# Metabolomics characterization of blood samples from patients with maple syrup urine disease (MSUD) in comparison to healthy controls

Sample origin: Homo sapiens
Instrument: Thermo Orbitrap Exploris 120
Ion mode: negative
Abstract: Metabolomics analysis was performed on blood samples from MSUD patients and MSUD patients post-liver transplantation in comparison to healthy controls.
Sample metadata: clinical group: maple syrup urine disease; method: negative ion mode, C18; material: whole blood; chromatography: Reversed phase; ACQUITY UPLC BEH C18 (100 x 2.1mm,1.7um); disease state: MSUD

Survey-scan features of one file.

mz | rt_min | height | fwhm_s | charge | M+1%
743.598 | 2.79 | 1.0e5 | 3 | - | -
589.518 | 2.79 | 8.8e4 | 2 | - | -
840.539 | 2.79 | 8.2e4 | 14 | - | -
550.456 | 2.79 | 8.0e4 | 5 | - | -
173.118 | 2.79 | 7.6e4 | 24 | - | -
245.984 | 2.79 | 6.1e4 | 8 | - | -
236.977 | 2.79 | 5.2e4 | 12 | - | -
171.029 | 2.79 | 5.2e4 | 3 | - | -
82.505 | 2.79 | 5.0e4 | 13 | - | -
125.900 | 2.79 | 4.9e4 | 5 | - | -
389.289 | 2.79 | 7.3e5 | 4 | 1 | 20
345.282 | 2.79 | 5.2e5 | 4 | - | -
629.555 | 2.79 | 3.1e5 | 3 | 1 | 30
351.252 | 2.79 | 2.3e5 | 4 | - | -
284.257 | 2.79 | 1.8e5 | 2 | - | -
847.584 | 2.79 | 1.8e5 | 8 | 1 | 54
773.516 | 2.79 | 1.5e5 | 8 | 1 | 30
284.277 | 2.79 | 1.5e5 | 2 | - | -
747.499 | 2.79 | 1.2e5 | 6 | - | -
794.583 | 2.79 | 1.2e5 | 11 | - | -
729.626 | 2.79 | 1.1e5 | 3 | 1 | 57
70.816 | 2.79 | 9.4e4 | 5 | - | -
615.539 | 2.79 | 9.2e4 | 3 | - | -
90.028 | 2.79 | 5.2e4 | 11 | - | -
402.308 | 2.79 | 4.7e4 | 3 | - | -
133.027 | 2.79 | 4.6e4 | 8 | - | -
216.054 | 2.79 | 4.6e4 | 3 | - | -
848.564 | 2.80 | 3.2e5 | 7 | - | -
368.242 | 2.80 | 1.3e5 | 3 | - | -
926.610 | 2.80 | 1.1e5 | 11 | 1 | 60
858.550 | 2.80 | 7.7e4 | 4 | - | -
459.226 | 2.80 | 7.2e4 | 5 | - | -
226.128 | 2.80 | 7.0e4 | 5 | - | -
687.579 | 2.80 | 6.8e4 | 2 | - | -
838.523 | 2.80 | 6.8e4 | 6 | - | -
700.492 | 2.80 | 6.5e4 | 6 | - | -
572.372 | 2.80 | 5.8e4 | 3 | - | -
730.467 | 2.80 | 5.5e4 | 4 | - | -
185.082 | 2.80 | 5.0e4 | 10 | - | -
128.005 | 2.80 | 4.7e4 | 4 | - | -
101.934 | 2.80 | 3.7e5 | 16 | - | -
330.273 | 2.80 | 2.1e5 | 4 | - | -
383.190 | 2.80 | 1.9e5 | 3 | - | -
554.479 | 2.80 | 9.0e4 | 6 | - | -
802.487 | 2.80 | 7.9e4 | 7 | - | -
213.150 | 2.80 | 7.8e4 | 2 | - | -
112.052 | 2.80 | 7.7e4 | 7 | - | -
311.287 | 2.80 | 7.3e4 | 6 | - | -
129.056 | 2.80 | 7.3e4 | 28 | - | -
818.520 | 2.80 | 5.8e4 | 6 | - | -
605.406 | 2.80 | 5.6e4 | 1 | - | -
493.355 | 2.80 | 5.4e4 | 3 | - | -
116.934 | 2.80 | 5.3e4 | 8 | - | -
160.912 | 2.80 | 4.9e4 | 4 | - | -
847.627 | 2.81 | 5.3e5 | 16 | 1 | 32
770.498 | 2.81 | 3.5e5 | 12 | 1 | 44
815.527 | 2.81 | 2.0e5 | 6 | - | -
539.505 | 2.81 | 1.4e5 | 4 | 1 | 51
346.285 | 2.81 | 1.4e5 | 4 | - | -
381.241 | 2.81 | 1.3e5 | 5 | - | -
641.572 | 2.81 | 6.5e4 | 2 | - | -
872.565 | 2.81 | 5.6e4 | 5 | - | -
218.032 | 2.81 | 5.5e4 | 3 | - | -
199.170 | 2.81 | 5.4e4 | 6 | - | -
417.322 | 2.81 | 5.5e5 | 4 | - | -
796.514 | 2.81 | 3.5e5 | 17 | 1 | 57
772.512 | 2.81 | 2.4e5 | 8 | - | -
335.296 | 2.81 | 2.3e5 | 4 | - | -
343.285 | 2.81 | 1.5e5 | 4 | - | -
853.580 | 2.81 | 1.5e5 | 9 | - | -
79.726 | 2.81 | 6.7e4 | 9 | - | -
850.572 | 2.81 | 6.2e4 | 2 | - | -
852.611 | 2.81 | 5.7e4 | 10 | - | -
147.047 | 2.81 | 5.2e4 | 5 | - | -
856.535 | 2.81 | 4.9e4 | 7 | - | -
403.306 | 2.82 | 1.6e5 | 5 | 1 | 38
917.540 | 2.82 | 8.1e4 | 7 | - | -
116.072 | 2.82 | 6.3e4 | 4 | - | -
443.280 | 2.82 | 6.0e4 | 2 | - | -
196.025 | 2.82 | 5.5e4 | 21 | - | -
453.395 | 2.82 | 5.4e4 | 14 | - | -
461.343 | 2.82 | 4.7e4 | 2 | - | -
79.614 | 2.82 | 1.5e5 | 10 | - | -
553.375 | 2.82 | 5.0e4 | 4 | - | -
852.576 | 2.82 | 3.0e5 | 6 | - | -
911.566 | 2.82 | 9.0e4 | 5 | - | -
336.299 | 2.82 | 6.7e4 | 4 | - | -
156.945 | 2.82 | 5.1e4 | 6 | - | -
325.311 | 2.83 | 2.1e5 | 9 | - | -
418.326 | 2.83 | 1.1e5 | 4 | - | -
877.663 | 2.83 | 6.3e4 | 11 | - | -
201.042 | 2.83 | 6.2e4 | 18 | - | -
771.574 | 2.83 | 4.7e4 | 12 | - | -
735.566 | 2.83 | 7.1e4 | 3 | - | -
610.409 | 2.83 | 6.2e4 | 3 | - | -
503.411 | 2.83 | 5.3e4 | 4 | - | -
785.516 | 2.83 | 5.2e4 | 11 | - | -
816.534 | 2.84 | 1.2e5 | 9 | - | -
759.566 | 2.84 | 8.3e4 | 4 | - | -
822.528 | 2.84 | 6.4e4 | 16 | - | -
218.958 | 2.84 | 5.7e4 | 5 | - | -
850.634 | 2.84 | 5.6e4 | 6 | - | -
579.500 | 2.84 | 5.0e4 | 11 | - | -
203.087 | 2.84 | 4.7e4 | 5 | - | -
814.524 | 2.84 | 3.9e5 | 8 | - | -
491.320 | 2.84 | 1.5e5 | 4 | 1 | 34
286.275 | 2.84 | 7.3e4 | 2 | - | -
115.040 | 2.84 | 5.9e4 | 13 | - | -
159.103 | 2.84 | 5.2e4 | 3 | - | -
123.019 | 2.84 | 5.2e4 | 5 | - | -
159.028 | 2.84 | 5.2e4 | 5 | - | -
857.675 | 2.84 | 5.0e4 | 5 | - | -
872.638 | 2.84 | 4.6e4 | 4 | - | -
887.556 | 2.85 | 5.9e5 | 7 | - | -
843.551 | 2.85 | 1.9e5 | 7 | 1 | 57
908.564 | 2.85 | 8.4e4 | 6 | - | -
361.311 | 2.85 | 6.0e4 | 4 | - | -
893.681 | 2.85 | 5.1e4 | 3 | - | -
122.035 | 2.85 | 5.1e4 | 2 | - | -
93.398 | 2.85 | 2.0e5 | 7 | - | -
381.337 | 2.85 | 4.9e4 | 3 | - | -
383.317 | 2.86 | 8.5e4 | 7 | - | -
165.041 | 2.86 | 7.1e4 | 5 | - | -
443.248 | 2.86 | 5.0e4 | 3 | - | -
842.582 | 2.86 | 7.5e5 | 7 | - | -
411.384 | 2.86 | 3.0e5 | 3 | 1 | 29
505.333 | 2.86 | 2.0e5 | 9 | 1 | 44
888.559 | 2.86 | 1.6e5 | 6 | 1 | 22
922.579 | 2.86 | 1.5e5 | 5 | - | -
698.485 | 2.86 | 1.2e5 | 17 | - | -
770.569 | 2.86 | 8.2e4 | 12 | - | -
782.534 | 2.86 | 5.3e4 | 6 | - | -
187.134 | 2.86 | 5.1e4 | 14 | - | -
709.501 | 2.86 | 4.8e4 | 2 | - | -
790.538 | 2.86 | 2.1e5 | 12 | - | -
98.395 | 2.86 | 1.2e5 | 6 | - | -
93.509 | 2.86 | 9.0e4 | 7 | - | -
407.301 | 2.86 | 8.5e4 | 25 | - | -
98.507 | 2.86 | 6.2e4 | 6 | - | -
91.841 | 2.86 | 5.4e4 | 7 | - | -
227.074 | 2.86 | 4.6e4 | 5 | - | -
519.348 | 2.87 | 6.5e5 | 5 | 1 | 39
775.550 | 2.87 | 5.8e4 | 9 | - | -
79.018 | 2.87 | 5.5e4 | 7 | - | -
909.567 | 2.87 | 4.8e4 | 4 | - | -
580.495 | 2.87 | 4.5e4 | 5 | - | -
838.524 | 2.87 | 4.8e4 | 2 | - | -
697.481 | 2.88 | 2.8e5 | 17 | - | -
923.582 | 2.88 | 8.5e4 | 7 | - | -
675.187 | 2.88 | 5.3e4 | 5 | - | -
699.488 | 2.88 | 4.8e4 | 2 | - | -
561.380 | 2.88 | 1.2e5 | 3 | - | -
746.561 | 2.88 | 6.1e4 | 15 | - | -
773.581 | 2.88 | 5.5e4 | 11 | - | -
557.458 | 2.89 | 3.2e5 | 4 | - | -
283.256 | 2.89 | 2.6e5 | 3 | - | -
733.550 | 2.89 | 2.5e5 | 7 | 1 | 52
223.020 | 2.89 | 5.1e4 | 12 | - | -
219.029 | 2.89 | 4.9e4 | 5 | - | -
432.021 | 2.89 | 4.8e4 | 4 | - | -
581.527 | 2.89 | 1.7e5 | 9 | - | -
165.041 | 2.89 | 7.7e4 | 1 | - | -
326.315 | 2.89 | 4.9e4 | 3 | - | -
173.082 | 2.89 | 4.8e4 | 9 | - | -
483.363 | 2.90 | 6.7e4 | 2 | - | -
791.542 | 2.90 | 1.4e5 | 12 | - | -
558.461 | 2.90 | 1.3e5 | 5 | - | -
387.327 | 2.90 | 1.2e5 | 4 | - | -
867.660 | 2.90 | 5.8e4 | 10 | - | -
423.385 | 2.91 | 7.5e4 | 5 | - | -
920.632 | 2.91 | 6.3e4 | 9 | - | -
687.461 | 2.91 | 5.5e4 | 3 | - | -
596.546 | 2.91 | 1.5e5 | 12 | - | -
868.535 | 2.91 | 7.6e4 | 11 | 1 | 64
87.617 | 2.91 | 5.0e4 | 11 | - | -
147.947 | 2.91 | 4.8e4 | 3 | - | -
864.449 | 2.91 | 4.5e4 | 6 | - | -
165.041 | 2.91 | 1.0e5 | 1 | - | -
772.529 | 2.92 | 5.4e5 | 9 | 1 | 51
846.527 | 2.92 | 1.2e5 | 7 | 1 | 61
789.548 | 2.92 | 6.8e5 | 12 | - | -
595.542 | 2.92 | 3.7e5 | 12 | - | -
82.057 | 2.92 | 3.2e5 | 2 | - | -
84.948 | 2.92 | 2.4e5 | 7 | - | -
149.034 | 2.92 | 4.8e4 | 5 | - | -
824.508 | 2.92 | 4.6e4 | 2 | - | -
236.977 | 2.92 | 4.6e4 | 9 | - | -
547.308 | 2.92 | 4.5e4 | 3 | - | -
551.469 | 2.93 | 1.1e5 | 7 | - | -
85.059 | 2.93 | 9.2e4 | 8 | - | -
357.280 | 2.93 | 7.1e4 | 5 | - | -
828.520 | 2.93 | 5.1e4 | 5 | - | -
823.616 | 2.93 | 5.0e4 | 13 | - | -
161.936 | 2.93 | 4.9e4 | 4 | - | -
82.946 | 2.93 | 4.7e4 | 6 | - | -
745.559 | 2.93 | 2.0e5 | 14 | - | -
598.517 | 2.93 | 1.4e5 | 10 | - | -
777.564 | 2.93 | 9.4e4 | 11 | - | -
165.041 | 2.93 | 8.9e4 | 4 | - | -
667.472 | 2.93 | 6.3e4 | 8 | - | -
116.934 | 2.93 | 4.7e4 | 4 | - | -
801.504 | 2.94 | 8.6e4 | 7 | - | -
838.433 | 2.94 | 6.5e4 | 6 | 1 | 63
841.644 | 2.94 | 5.0e4 | 13 | - | -
792.551 | 2.94 | 4.4e4 | 2 | - | -
105.017 | 2.94 | 4.3e5 | 9 | - | -
90.059 | 2.94 | 4.1e5 | 1 | - | -
827.521 | 2.94 | 8.7e4 | 5 | - | -
762.529 | 2.94 | 7.4e4 | 11 | 1 | 60
800.540 | 2.94 | 6.1e4 | 10 | - | -
406.308 | 2.95 | 4.3e5 | 72 | - | -
744.556 | 2.95 | 4.0e5 | 18 | - | -
776.561 | 2.95 | 2.1e5 | 8 | - | -
82.168 | 2.95 | 1.4e5 | 7 | - | -
492.363 | 2.95 | 1.4e5 | 28 | - | -
323.296 | 2.95 | 5.8e4 | 7 | - | -
437.364 | 2.95 | 4.5e4 | 4 | - | -
82.057 | 2.95 | 3.8e5 | 5 | - | -
820.511 | 2.95 | 1.9e5 | 7 | 1 | 53
843.523 | 2.95 | 1.7e5 | 17 | - | -
116.921 | 2.95 | 4.9e4 | 13 | - | -
171.030 | 2.95 | 5.1e4 | 8 | - | -
90.171 | 2.96 | 4.0e5 | 1 | - | -
508.350 | 2.96 | 7.1e4 | 13 | - | -
311.982 | 2.96 | 5.8e4 | 6 | - | -
185.118 | 2.96 | 5.0e4 | 9 | - | -
213.150 | 2.96 | 4.7e4 | 5 | - | -
690.604 | 2.96 | 4.6e4 | 5 | - | -
839.554 | 2.96 | 8.8e4 | 8 | - | -
115.040 | 2.96 | 4.7e4 | 4 | - | -
753.566 | 2.96 | 4.6e4 | 5 | - | -
858.527 | 2.97 | 6.7e4 | 2 | - | -
818.537 | 2.97 | 6.2e4 | 2 | - | -
681.487 | 2.97 | 5.0e4 | 6 | - | -
218.031 | 2.97 | 4.6e4 | 5 | - | -
161.914 | 2.97 | 1.9e5 | 9 | - | -
327.180 | 2.97 | 1.0e5 | 28 | - | -
802.507 | 2.97 | 5.5e4 | 3 | - | -
620.453 | 2.97 | 4.9e4 | 10 | - | -
792.552 | 2.97 | 4.8e4 | 2 | - | -
552.472 | 2.97 | 4.5e4 | 5 | - | -
92.950 | 2.98 | 8.9e4 | 7 | - | -
870.623 | 2.98 | 2.8e5 | 10 | - | -
123.019 | 2.98 | 5.5e4 | 5 | - | -
796.582 | 2.98 | 4.9e4 | 12 | - | -
794.583 | 2.98 | 4.9e4 | 1 | - | -
599.520 | 2.98 | 4.8e4 | 9 | - | -
227.074 | 2.98 | 4.6e4 | 7 | - | -
158.939 | 2.99 | 7.1e5 | 1 | - | -
101.934 | 2.99 | 3.9e5 | 5 | - | -
339.327 | 2.99 | 1.2e5 | 7 | - | -
299.149 | 2.99 | 6.5e4 | 11 | - | -
926.470 | 2.99 | 1.6e5 | 7 | 1 | 93
265.148 | 2.99 | 1.2e5 | 22 | - | -
417.211 | 2.99 | 7.3e4 | 12 | - | -
857.610 | 2.99 | 5.6e4 | 7 | - | -
142.925 | 2.99 | 4.9e4 | 5 | - | -
162.030 | 2.99 | 4.9e4 | 2 | - | -
130.087 | 2.99 | 4.6e4 | 6 | - | -
842.519 | 3.00 | 3.6e5 | 19 | - | -
871.627 | 3.00 | 1.8e5 | 9 | - | -
822.614 | 3.00 | 1.1e5 | 13 | - | -
218.958 | 3.00 | 6.4e4 | 8 | - | -
200.859 | 3.00 | 5.5e4 | 10 | - | -
99.926 | 3.00 | 5.3e4 | 3 | - | -
202.885 | 3.00 | 5.2e4 | 6 | - | -
838.990 | 3.00 | 4.7e4 | 2 | - | -
90.282 | 3.00 | 1.5e5 | 7 | - | -
313.165 | 3.00 | 1.1e5 | 18 | - | -
811.482 | 3.00 | 1.0e5 | 5 | - | -
202.634 | 3.00 | 1.0e5 | 8 | - | -
152.986 | 3.00 | 7.4e4 | 7 | - | -
780.566 | 3.00 | 7.2e4 | 8 | 1 | 70
165.041 | 3.00 | 6.9e4 | 2 | - | -
235.170 | 3.00 | 5.1e4 | 4 | - | -
929.470 | 3.00 | 5.0e4 | 6 | - | -
116.935 | 3.00 | 4.8e4 | 1 | - | -
78.919 | 3.00 | 7.3e5 | 1 | - | -
848.485 | 3.00 | 1.8e5 | 7 | 1 | 47
895.507 | 3.00 | 6.2e4 | 4 | - | -
115.040 | 3.00 | 5.5e4 | 10 | - | -
832.511 | 3.01 | 7.6e5 | 7 | - | -
910.454 | 3.01 | 1.5e5 | 5 | 1 | 53
135.895 | 3.01 | 9.7e4 | 10 | - | -
515.390 | 3.01 | 9.4e4 | 6 | 1 | 49
856.607 | 3.01 | 8.8e4 | 8 | - | -
277.181 | 3.01 | 5.5e4 | 10 | - | -
311.223 | 3.01 | 5.5e4 | 9 | - | -
699.479 | 3.01 | 4.7e4 | 7 | - | -
872.630 | 3.01 | 4.7e4 | 9 | - | -
640.480 | 3.01 | 4.5e4 | 5 | - | -
115.921 | 3.01 | 4.0e5 | 33 | - | -
136.892 | 3.01 | 2.6e5 | 12 | - | -
211.134 | 3.01 | 6.7e4 | 20 | - | -
582.530 | 3.01 | 5.6e4 | 10 | - | -
522.323 | 3.01 | 4.5e4 | 10 | - | -
480.324 | 3.02 | 1.6e5 | 4 | - | -
928.468 | 3.02 | 9.6e4 | 7 | - | -
203.946 | 3.02 | 5.7e4 | 8 | - | -
720.615 | 3.02 | 4.9e4 | 5 | - | -
425.400 | 3.02 | 4.8e4 | 4 | - | -
725.605 | 3.02 | 4.6e4 | 6 | - | -
854.498 | 3.02 | 4.8e5 | 4 | 1 | 54
101.934 | 3.02 | 3.8e5 | 2 | - | -
577.484 | 3.02 | 1.5e5 | 9 | 1 | 43
763.576 | 3.02 | 6.8e4 | 17 | - | -
219.029 | 3.02 | 5.3e4 | 6 | - | -
161.936 | 3.02 | 4.8e4 | 2 | - | -
815.628 | 3.03 | 1.9e5 | 8 | - | -
298.156 | 3.03 | 1.4e5 | 21 | - | -
855.659 | 3.03 | 1.3e5 | 17 | - | -
876.596 | 3.03 | 1.2e5 | 7 | 1 | 48
722.630 | 3.03 | 1.1e5 | 8 | 1 | 55
83.394 | 3.03 | 7.2e4 | 13 | - | -
872.563 | 3.03 | 6.0e4 | 8 | - | -
477.359 | 3.03 | 5.7e4 | 12 | - | -
822.641 | 3.03 | 5.5e4 | 5 | - | -
378.242 | 3.03 | 5.0e4 | 8 | - | -
411.348 | 3.03 | 4.8e4 | 2 | - | -
763.533 | 3.03 | 4.5e4 | 2 | - | -
133.031 | 3.03 | 4.5e4 | 4 | - | -
479.320 | 3.03 | 5.4e5 | 3 | - | -
833.514 | 3.03 | 4.0e5 | 7 | - | -
810.568 | 3.03 | 1.7e5 | 7 | - | -
850.524 | 3.03 | 1.2e5 | 6 | - | -
849.631 | 3.03 | 1.1e5 | 37 | - | -
795.578 | 3.03 | 8.5e4 | 5 | - | -
810.593 | 3.03 | 7.9e4 | 8 | - | -
914.514 | 3.03 | 5.6e4 | 7 | - | -
313.175 | 3.03 | 5.1e4 | 5 | - | -
353.216 | 3.03 | 4.7e4 | 6 | - | -
870.679 | 3.04 | 2.8e5 | 19 | - | -
832.571 | 3.04 | 2.6e5 | 4 | 1 | 49
756.519 | 3.04 | 1.8e5 | 7 | - | -
503.355 | 3.04 | 5.8e4 | 4 | - | -
118.016 | 3.04 | 1.1e5 | 35 | - | -
856.663 | 3.04 | 8.5e4 | 12 | - | -
776.543 | 3.05 | 1.9e5 | 7 | 1 | 50
160.911 | 3.05 | 5.1e4 | 2 | - | -
759.617 | 3.05 | 5.0e4 | 7 | - | -
341.196 | 3.05 | 9.3e4 | 13 | - | -
185.118 | 3.05 | 6.4e4 | 7 | - | -
851.527 | 3.05 | 5.1e4 | 4 | - | -
301.239 | 3.05 | 6.0e4 | 12 | - | -
856.571 | 3.05 | 5.5e4 | 9 | - | -
187.061 | 3.05 | 5.4e4 | 9 | - | -
397.332 | 3.06 | 1.5e5 | 4 | - | -
507.381 | 3.06 | 7.1e4 | 39 | - | -
116.934 | 3.06 | 5.4e4 | 2 | - | -
90.731 | 3.06 | 4.0e5 | 2 | - | -
396.348 | 3.06 | 7.8e4 | 3 | - | -
869.675 | 3.07 | 5.2e5 | 17 | - | -
731.506 | 3.07 | 6.9e4 | 6 | - | -
156.945 | 3.07 | 5.9e4 | 10 | - | -
196.025 | 3.07 | 5.3e4 | 3 | - | -
871.553 | 3.07 | 4.7e4 | 3 | - | -
764.545 | 3.07 | 3.1e5 | 6 | 1 | 52
871.682 | 3.08 | 9.3e4 | 17 | - | -
757.522 | 3.08 | 8.5e4 | 9 | - | -
147.947 | 3.08 | 5.1e4 | 14 | - | -
778.504 | 3.08 | 1.1e5 | 10 | 1 | 48
425.364 | 3.08 | 4.9e4 | 5 | - | -
934.728 | 3.09 | 8.6e4 | 22 | - | -
752.487 | 3.09 | 8.3e4 | 6 | - | -
850.634 | 3.09 | 7.0e4 | 14 | - | -
475.360 | 3.09 | 5.4e4 | 9 | - | -
543.442 | 3.09 | 5.4e4 | 7 | - | -
90.843 | 3.09 | 4.2e5 | 2 | - | -
799.533 | 3.09 | 2.4e5 | 8 | - | -
752.550 | 3.09 | 2.3e5 | 12 | - | -
536.357 | 3.09 | 1.5e5 | 6 | - | -
730.503 | 3.09 | 1.4e5 | 5 | - | -
677.536 | 3.09 | 8.5e4 | 8 | 1 | 47
576.472 | 3.09 | 6.6e4 | 5 | - | -
570.383 | 3.09 | 5.8e4 | 3 | - | -
173.082 | 3.09 | 5.1e4 | 6 | - | -
116.921 | 3.09 | 4.7e4 | 6 | - | -
185.155 | 3.09 | 4.6e4 | 2 | - | -
489.376 | 3.09 | 2.3e5 | 9 | 1 | 38
255.224 | 3.09 | 6.4e4 | 2 | - | -
168.030 | 3.09 | 5.8e4 | 11 | - | -
337.311 | 3.10 | 7.6e5 | 4 | 1 | 22
870.549 | 3.10 | 8.5e4 | 16 | - | -
893.681 | 3.10 | 8.1e4 | 16 | - | -
571.380 | 3.10 | 7.7e4 | 4 | - | -
535.361 | 3.10 | 6.4e4 | 7 | - | -
795.534 | 3.10 | 5.7e4 | 9 | - | -
116.935 | 3.10 | 4.9e4 | 1 | - | -
529.280 | 3.10 | 4.7e4 | 2 | - | -
798.529 | 3.10 | 4.5e5 | 9 | - | -
149.034 | 3.10 | 5.1e4 | 4 | - | -
826.524 | 3.11 | 4.2e5 | 5 | 1 | 43
775.597 | 3.11 | 1.0e5 | 12 | - | -
901.545 | 3.11 | 5.7e4 | 11 | - | -
163.037 | 3.11 | 5.1e4 | 2 | - | -
199.170 | 3.11 | 4.6e4 | 22 | - | -
463.328 | 3.11 | 6.2e5 | 65 | 1 | 26
363.327 | 3.11 | 2.5e5 | 3 | - | -
619.462 | 3.11 | 1.1e5 | 15 | - | -
821.642 | 3.11 | 1.1e5 | 29 | - | -
